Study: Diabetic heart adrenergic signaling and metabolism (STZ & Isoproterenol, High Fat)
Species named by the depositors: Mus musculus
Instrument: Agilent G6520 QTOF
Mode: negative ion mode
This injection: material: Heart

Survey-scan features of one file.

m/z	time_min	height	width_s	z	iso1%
504.295	16.22	1.2e3	40	-	-
331.104	16.22	1.2e3	15	-	-
364.239	16.22	1.2e3	112	-	-
365.227	16.22	9.7e2	74	-	-
471.264	16.22	8.6e2	38	-	-
531.290	16.22	8.1e2	13	-	-
341.031	16.22	7.1e2	8	-	-
448.276	16.24	1.2e3	27	-	-
436.289	16.24	8.6e2	12	-	-
519.110	16.24	8.5e2	25	-	-
474.275	16.24	8.4e2	7	-	-
591.330	16.24	7.3e2	17	-	-
321.198	16.26	1.1e3	45	-	-
389.123	16.26	7.7e2	11	-	-
174.061	16.27	1.2e3	37	-	-
529.291	16.27	9.4e2	14	-	-
1159.991	16.27	8.5e2	110	-	-
347.092	16.29	1.6e3	28	-	-
459.304	16.29	1.2e3	27	-	-
390.133	16.29	7.2e2	53	-	-
450.306	16.31	1.4e3	6	-	-
176.047	16.31	1.4e3	35	-	-
446.242	16.31	1.1e3	26	-	-
278.157	16.31	9.1e2	15	-	-
403.001	16.31	8.4e2	24	-	-
311.906	16.31	7.4e2	8	-	-
197.809	16.31	7.3e2	13	-	-
451.307	16.31	7.2e2	10	-	-
146.030	16.31	7.0e2	32	-	-
477.269	16.32	1.2e3	21	-	-
499.276	16.32	8.0e2	8	-	-
263.005	16.34	1.1e3	13	-	-
472.255	16.34	1.1e3	33	-	-
235.926	16.34	7.7e2	43	-	-
485.271	16.34	6.9e2	11	-	-
506.300	16.35	7.0e2	37	-	-
465.259	16.37	1.0e3	11	-	-
486.255	16.37	9.3e2	56	-	-
256.961	16.37	7.0e2	24	-	-
312.907	16.40	1.2e3	31	-	-
172.831	16.40	7.7e2	15	-	-
278.154	16.40	7.4e2	6	-	-
329.096	16.42	1.1e3	66	-	-
405.162	16.44	8.9e2	37	-	-
591.323	16.44	7.4e2	20	-	-
418.236	16.45	1.1e3	20	-	-
197.812	16.45	7.8e2	6	-	-
485.263	16.45	7.2e2	11	-	-
431.279	16.47	8.8e2	32	-	-
636.357	16.47	6.9e2	21	-	-
326.028	16.49	1.0e3	35	-	-
607.376	16.49	8.5e2	42	-	-
196.997	16.50	8.9e2	43	-	-
370.873	16.50	8.6e2	33	-	-
431.182	16.50	7.6e2	26	-	-
275.106	16.52	9.9e2	68	-	-
475.298	16.54	1.1e3	8	-	-
505.287	16.54	1.0e3	13	-	-
418.233	16.54	9.8e2	15	-	-
192.073	16.54	9.2e2	15	-	-
445.261	16.54	8.5e2	13	-	-
544.307	16.54	7.5e2	12	-	-
460.240	16.55	8.8e2	11	-	-
304.170	16.55	8.0e2	18	-	-
582.369	16.55	7.9e2	38	-	-
250.983	16.57	1.5e3	78	-	-
116.958	16.57	1.2e3	29	-	-
253.018	16.57	1.1e3	11	-	-
365.230	16.57	9.1e2	18	-	-
477.332	16.57	8.1e2	17	-	-
464.272	16.57	7.4e2	7	-	-
547.309	16.57	7.1e2	41	-	-
432.269	16.59	1.1e3	50	-	-
661.373	16.59	8.3e2	45	-	-
312.910	16.60	1.1e3	14	-	-
195.909	16.60	8.1e2	18	-	-
619.346	16.60	7.8e2	34	-	-
141.018	16.60	7.6e2	59	-	-
485.267	16.62	6.9e2	23	-	-
329.092	16.64	8.3e2	6	-	-
663.346	16.64	7.7e2	11	-	-
391.246	16.64	6.9e2	13	-	-
505.277	16.65	1.2e3	13	-	-
474.265	16.65	8.8e2	12	-	-
255.234	16.65	8.6e2	19	-	-
290.908	16.65	8.5e2	51	-	-
257.926	16.67	1.1e3	48	-	-
299.822	16.67	8.1e2	34	-	-
211.932	16.67	7.1e2	49	-	-
328.963	16.67	7.1e2	35	-	-
517.283	16.69	1.2e3	37	-	-
309.104	16.70	8.0e2	18	-	-
176.900	16.70	7.5e2	7	-	-
504.307	16.74	1.3e3	7	-	-
465.256	16.74	1.1e3	6	-	-
459.306	16.74	1.1e3	9	-	-
418.240	16.74	1.0e3	8	-	-
347.213	16.75	1.3e3	97	-	-
441.139	16.75	1.2e3	12	-	-
289.067	16.75	9.0e2	11	-	-
464.278	16.75	8.1e2	22	-	-
341.035	16.75	7.5e2	15	-	-
519.113	16.77	7.0e2	38	-	-
331.106	16.79	1.1e3	29	-	-
637.351	16.79	9.6e2	36	-	-
276.051	16.79	9.0e2	7	-	-
346.880	16.79	7.7e2	67	-	-
591.333	16.79	7.4e2	13	-	-
441.133	16.80	1.2e3	24	-	-
446.239	16.80	1.0e3	17	-	-
390.128	16.80	7.4e2	11	-	-
727.363	16.80	7.0e2	95	-	-
293.893	16.82	1.2e3	55	-	-
275.106	16.84	8.0e2	38	-	-
477.334	16.84	7.7e2	7	-	-
653.362	16.84	7.5e2	22	-	-
272.888	16.85	1.3e3	22	-	-
514.289	16.85	7.8e2	23	-	-
477.269	16.87	1.5e3	7	-	-
272.885	16.87	1.5e3	22	-	-
276.055	16.87	1.2e3	6	-	-
326.026	16.87	9.9e2	10	-	-
492.316	16.87	7.4e2	8	-	-
493.252	16.87	7.2e2	11	-	-
116.962	16.89	1.3e3	9	-	-
460.238	16.89	9.2e2	20	-	-
389.126	16.89	8.0e2	65	-	-
248.050	16.89	7.1e2	7	-	-
505.286	16.90	1.2e3	13	-	-
475.297	16.90	1.1e3	14	-	-
195.035	16.90	7.4e2	53	-	-
248.973	16.90	7.3e2	22	-	-
312.907	16.92	1.4e3	39	-	-
365.229	16.92	1.1e3	26	-	-
270.902	16.92	1.0e3	32	-	-
499.286	16.92	9.3e2	11	-	-
529.291	16.94	1.2e3	89	-	-
304.170	16.94	8.4e2	14	-	-
474.272	16.94	8.0e2	15	-	-
448.273	16.95	1.2e3	30	-	-
445.268	16.95	8.7e2	23	-	-
195.908	16.95	8.0e2	18	-	-
401.199	16.95	6.9e2	47	-	-
116.957	16.97	1.3e3	10	-	-
472.256	16.97	9.8e2	14	-	-
326.030	16.97	9.0e2	12	-	-
471.261	16.97	7.9e2	21	-	-
259.980	16.97	7.1e2	39	-	-
314.909	16.97	6.9e2	17	-	-
504.300	17.00	1.5e3	39	-	-
505.278	17.00	1.1e3	8	-	-
293.895	17.00	9.9e2	9	-	-
116.930	17.00	9.8e2	7	-	-
516.294	17.00	9.1e2	16	-	-
317.098	17.00	8.6e2	51	-	-
431.179	17.00	7.1e2	17	-	-
579.326	17.00	7.0e2	23	-	-
446.247	17.02	9.3e2	10	-	-
361.188	17.02	7.4e2	23	-	-
485.271	17.02	7.1e2	11	-	-
531.296	17.03	1.1e3	21	-	-
347.210	17.05	1.1e3	10	-	-
276.053	17.05	9.5e2	57	-	-
331.107	17.05	9.0e2	14	-	-
532.310	17.05	8.7e2	7	-	-
160.846	17.05	7.5e2	9	-	-
278.155	17.07	1.1e3	84	-	-
257.930	17.07	8.7e2	5	-	-
527.279	17.07	7.2e2	9	-	-
530.320	17.08	1.5e3	138	-	-
671.338	17.08	8.0e2	13	-	-
499.278	17.10	9.2e2	17	-	-
248.976	17.10	7.8e2	16	-	-
291.103	17.12	7.9e2	31	-	-
283.265	17.13	7.6e2	49	-	-
458.231	17.13	7.0e2	7	-	-
459.305	17.15	1.6e3	51	-	-
517.285	17.15	1.2e3	33	-	-
116.960	17.15	1.2e3	13	-	-
406.249	17.15	9.0e2	58	-	-
607.381	17.17	8.5e2	44	-	-
493.258	17.17	7.5e2	11	-	-
1005.011	17.17	7.5e2	184	-	-
490.291	17.18	1.4e3	78	-	-
479.262	17.18	7.0e2	14	-	-
519.288	17.20	7.1e2	31	-	-
477.268	17.22	1.3e3	35	-	-
472.252	17.22	1.0e3	57	-	-
409.283	17.22	9.6e2	139	-	-
460.234	17.22	9.0e2	13	-	-
531.307	17.22	7.8e2	7	-	-
370.873	17.22	7.1e2	29	-	-
636.355	17.22	6.8e2	30	-	-
177.042	17.23	7.8e2	9	-	-
546.313	17.23	7.5e2	26	-	-
513.297	17.25	1.5e3	76	-	-
617.348	17.25	1.3e3	129	1	51
465.252	17.25	1.2e3	23	-	-
347.212	17.25	1.0e3	10	-	-
485.266	17.25	8.9e2	28	-	-
